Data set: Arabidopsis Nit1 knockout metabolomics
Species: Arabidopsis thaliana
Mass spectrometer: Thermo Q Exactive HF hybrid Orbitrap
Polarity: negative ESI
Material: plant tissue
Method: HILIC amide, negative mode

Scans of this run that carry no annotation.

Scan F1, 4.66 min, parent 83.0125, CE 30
  55.0176: 772
  71.0129: 45
  74.3519: 37
  83.0126: 999

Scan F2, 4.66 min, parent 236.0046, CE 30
  61.9870: 999
  142.9976: 110

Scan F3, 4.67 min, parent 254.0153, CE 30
  61.9870: 999

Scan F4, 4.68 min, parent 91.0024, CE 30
  69.0825: 999
  79.5876: 739
  87.1555: 979

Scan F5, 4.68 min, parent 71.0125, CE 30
  53.0019: 112
  68.9968: 38
  71.0125: 999

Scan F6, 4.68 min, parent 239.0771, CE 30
  57.6590: 596
  71.5554: 520
  98.1540: 573
  172.2479: 582
  195.0303: 999
  217.5023: 827
  217.5219: 847

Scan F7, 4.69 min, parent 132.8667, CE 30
  71.0124: 16
  72.9919: 20
  75.0075: 15
  115.0024: 17
  132.8668: 999

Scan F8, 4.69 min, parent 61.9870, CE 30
  61.9870: 999

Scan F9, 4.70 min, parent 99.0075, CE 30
  53.0021: 39
  68.9970: 36
  71.0125: 999
  99.0078: 95

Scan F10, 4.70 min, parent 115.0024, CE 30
  58.0389: 95
  59.0126: 597
  71.0124: 194
  87.0073: 999
  115.0024: 119

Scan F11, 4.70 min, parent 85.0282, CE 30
  55.0176: 999
  57.0332: 733
  58.2804: 58
  78.8434: 57
  85.0280: 376

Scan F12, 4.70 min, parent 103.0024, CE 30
  59.0125: 999
  103.0025: 68

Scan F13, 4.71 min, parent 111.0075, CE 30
  55.0176: 273
  83.0126: 999
  111.0075: 217

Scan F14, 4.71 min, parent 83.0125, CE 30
  55.0176: 783
  71.0126: 33
  83.0126: 999

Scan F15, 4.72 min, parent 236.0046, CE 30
  61.9870: 999
  142.9976: 103

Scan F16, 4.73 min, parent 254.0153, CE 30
  61.9870: 999

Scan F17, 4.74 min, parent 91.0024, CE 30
  73.6517: 999
  73.8471: 824
  77.4065: 722

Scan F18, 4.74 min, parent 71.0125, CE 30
  53.0019: 115
  68.9970: 42
  71.0125: 999

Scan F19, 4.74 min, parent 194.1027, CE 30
  79.9563: 150
  132.0447: 218
  150.0549: 999

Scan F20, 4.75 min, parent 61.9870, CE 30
  61.9870: 999

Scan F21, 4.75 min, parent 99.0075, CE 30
  53.0019: 22
  71.0126: 999
  99.0076: 92

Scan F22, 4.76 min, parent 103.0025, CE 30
  59.0125: 999
  103.0027: 45

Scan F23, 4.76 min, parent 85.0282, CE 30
  55.0176: 999
  57.0334: 547
  77.6923: 83
  79.6028: 70
  85.0283: 318

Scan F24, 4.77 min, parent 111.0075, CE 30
  55.0176: 319
  83.0126: 999
  111.0078: 183

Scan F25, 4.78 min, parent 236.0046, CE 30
  61.9870: 999
  142.9976: 101

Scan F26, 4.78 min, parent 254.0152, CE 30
  61.9870: 999

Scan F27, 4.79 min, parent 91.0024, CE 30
  51.9125: 999
  56.2768: 889
  60.5318: 989
  87.4212: 952

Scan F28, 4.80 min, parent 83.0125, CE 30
  50.1878: 45
  55.0176: 818
  56.2124: 49
  80.5677: 42
  83.0127: 999

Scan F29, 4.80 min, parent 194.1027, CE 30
  60.1576: 758
  75.1465: 756
  181.4729: 925
  186.8267: 999

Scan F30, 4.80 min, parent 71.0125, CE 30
  53.0019: 115
  68.9968: 42
  71.0125: 999

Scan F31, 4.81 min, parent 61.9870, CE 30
  61.9870: 999

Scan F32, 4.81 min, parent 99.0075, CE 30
  53.0018: 20
  71.0125: 999
  99.0076: 100

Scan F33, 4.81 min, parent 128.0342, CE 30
  82.0286: 18
  128.0342: 999

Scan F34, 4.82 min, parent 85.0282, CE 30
  55.0176: 999
  55.1807: 101
  55.5471: 118
  57.0332: 604
  59.3143: 97
  85.0282: 238

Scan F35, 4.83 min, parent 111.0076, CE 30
  55.0176: 258
  83.0126: 999
  111.0077: 176

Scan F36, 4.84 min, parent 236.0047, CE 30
  61.9870: 999
  142.9975: 89

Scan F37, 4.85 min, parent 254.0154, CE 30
  61.9870: 999

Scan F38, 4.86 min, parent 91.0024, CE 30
  53.0031: 897
  57.0587: 991
  65.9866: 826
  66.9444: 916
  71.9940: 999
  76.0312: 908
  76.9884: 849
  78.9786: 939
  80.0125: 974
  87.9533: 878
  88.9461: 868

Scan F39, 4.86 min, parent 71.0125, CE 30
  53.0020: 109
  68.9969: 41
  71.0125: 999

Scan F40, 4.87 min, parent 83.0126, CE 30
  52.6363: 73
  55.0175: 710
  63.0145: 79
  67.6519: 72
  83.0126: 999

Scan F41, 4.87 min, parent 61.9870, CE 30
  61.9870: 999

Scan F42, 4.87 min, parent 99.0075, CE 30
  71.0125: 999
  99.0078: 114

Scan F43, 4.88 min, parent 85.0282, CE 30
  55.0175: 999
  57.0333: 754
  64.9567: 122
  85.0281: 417

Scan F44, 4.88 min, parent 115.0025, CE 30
  55.1610: 209
  55.1640: 207
  59.0125: 388
  63.6844: 249
  70.1874: 216
  86.9899: 240
  87.0074: 999

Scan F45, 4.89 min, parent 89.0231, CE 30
  54.9884: 77
  59.0125: 131
  71.0124: 103
  79.0993: 72
  89.0232: 999

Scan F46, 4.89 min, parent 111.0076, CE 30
  55.0176: 258
  83.0126: 999
  111.0075: 176

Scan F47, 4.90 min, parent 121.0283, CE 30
  50.1497: 60
  55.8626: 57
  61.5862: 58
  77.6570: 58
  102.0528: 71
  121.0284: 999

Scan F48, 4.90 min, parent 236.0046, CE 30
  61.9870: 999
  142.9977: 71

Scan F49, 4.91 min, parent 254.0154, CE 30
  61.9870: 999

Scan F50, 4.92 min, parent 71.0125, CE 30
  53.0019: 100
  68.9969: 41
  71.0125: 999

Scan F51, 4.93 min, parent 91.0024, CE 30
  52.2125: 791
  56.7578: 786
  59.2902: 999

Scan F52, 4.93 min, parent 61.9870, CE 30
  61.9870: 999

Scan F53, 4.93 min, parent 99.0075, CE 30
  53.0020: 47
  71.0125: 999
  99.0074: 126

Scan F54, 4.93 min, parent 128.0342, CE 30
  82.0287: 13
  128.0343: 999

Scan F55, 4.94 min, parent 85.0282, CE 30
  55.0178: 999
  57.0333: 638
  61.9049: 182
  85.0285: 400

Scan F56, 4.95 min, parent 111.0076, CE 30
  55.0176: 263
  83.0126: 999
  111.0076: 177

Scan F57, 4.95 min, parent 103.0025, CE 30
  59.0125: 999
  103.0026: 63

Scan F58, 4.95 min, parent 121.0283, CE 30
  51.3587: 17
  54.0327: 16
  54.0355: 20
  62.2029: 20
  101.7391: 22
  121.0283: 999

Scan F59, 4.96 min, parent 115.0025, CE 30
  59.0126: 76
  71.0126: 999
  105.8515: 47
  115.0023: 77

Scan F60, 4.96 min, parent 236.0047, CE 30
  61.9870: 999
  121.0284: 53
  142.9976: 102

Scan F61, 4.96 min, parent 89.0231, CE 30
  59.0125: 999
  71.0126: 68
  72.9917: 65
  87.1199: 41
  89.0231: 387

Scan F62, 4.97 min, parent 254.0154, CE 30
  61.9870: 999

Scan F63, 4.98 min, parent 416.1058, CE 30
  74.9897: 385
  79.9561: 130
  85.0281: 24
  95.9511: 401
  96.9589: 999
  174.0945: 22
  259.0140: 31
  274.9913: 22
  416.1059: 558

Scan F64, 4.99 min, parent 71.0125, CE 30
  53.0019: 104
  53.8956: 5
  68.9969: 36
  71.0125: 999

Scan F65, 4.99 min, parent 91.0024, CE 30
  53.4582: 764
  56.9589: 789
  69.1122: 682
  87.3427: 763
  88.1685: 999

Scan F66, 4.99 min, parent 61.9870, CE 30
  61.9870: 999

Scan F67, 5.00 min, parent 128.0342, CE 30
  82.0285: 19
  128.0342: 999

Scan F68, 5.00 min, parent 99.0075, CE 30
  53.0021: 40
  68.9969: 31
  71.0125: 999
  99.0073: 87

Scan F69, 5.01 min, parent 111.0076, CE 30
  55.0176: 253
  71.0126: 24
  83.0126: 999
  111.0076: 185

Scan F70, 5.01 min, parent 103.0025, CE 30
  59.0125: 999
  103.0024: 57

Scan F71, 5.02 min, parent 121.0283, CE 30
  53.1548: 21
  54.4248: 19
  63.7558: 18
  68.2165: 19
  90.8402: 21
  121.0284: 999

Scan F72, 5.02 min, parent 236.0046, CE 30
  61.9870: 999
  142.9976: 109

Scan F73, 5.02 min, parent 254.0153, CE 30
  61.9870: 999

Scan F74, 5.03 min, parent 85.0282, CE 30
  55.0176: 999
  57.0333: 252
  65.2320: 254
  79.6195: 232

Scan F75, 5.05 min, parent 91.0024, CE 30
  55.6356: 999
  86.5179: 992

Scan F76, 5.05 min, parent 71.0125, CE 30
  53.0019: 116
  68.9970: 42
  71.0126: 999

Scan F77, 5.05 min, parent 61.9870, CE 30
  61.9870: 999

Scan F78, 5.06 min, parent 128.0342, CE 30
  82.0285: 20
  128.0342: 999

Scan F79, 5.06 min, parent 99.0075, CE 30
  71.0125: 999
  99.0074: 93

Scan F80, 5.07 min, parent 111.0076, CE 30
  55.0176: 314
  83.0126: 999
  111.0076: 193

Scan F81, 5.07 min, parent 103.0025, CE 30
  59.0125: 999
  65.0100: 22
  103.0024: 35

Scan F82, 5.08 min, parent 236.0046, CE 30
  61.9870: 999
  142.9977: 110

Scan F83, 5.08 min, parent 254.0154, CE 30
  61.9870: 999

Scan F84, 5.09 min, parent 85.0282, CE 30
  55.0176: 999
  57.0332: 346
  63.1183: 206
  72.6050: 215
  73.4345: 247
  85.0280: 243

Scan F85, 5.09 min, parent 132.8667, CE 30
  71.0126: 9
  72.9918: 11
  75.0075: 7
  115.0030: 9
  132.8668: 999

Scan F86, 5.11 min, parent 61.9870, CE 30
  61.9870: 999

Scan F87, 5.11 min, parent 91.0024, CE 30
  66.1892: 999
  68.0414: 693
  89.3224: 846

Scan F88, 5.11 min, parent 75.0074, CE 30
  51.3507: 98
  54.4764: 97
  75.0074: 999

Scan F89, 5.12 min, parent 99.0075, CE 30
  53.0020: 33
  68.9968: 33
  71.0125: 999
  99.0076: 97

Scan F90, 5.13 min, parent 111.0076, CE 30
  55.0176: 258
  83.0126: 999
  111.0077: 185

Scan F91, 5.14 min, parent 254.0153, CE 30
  61.9870: 999
  213.2532: 24
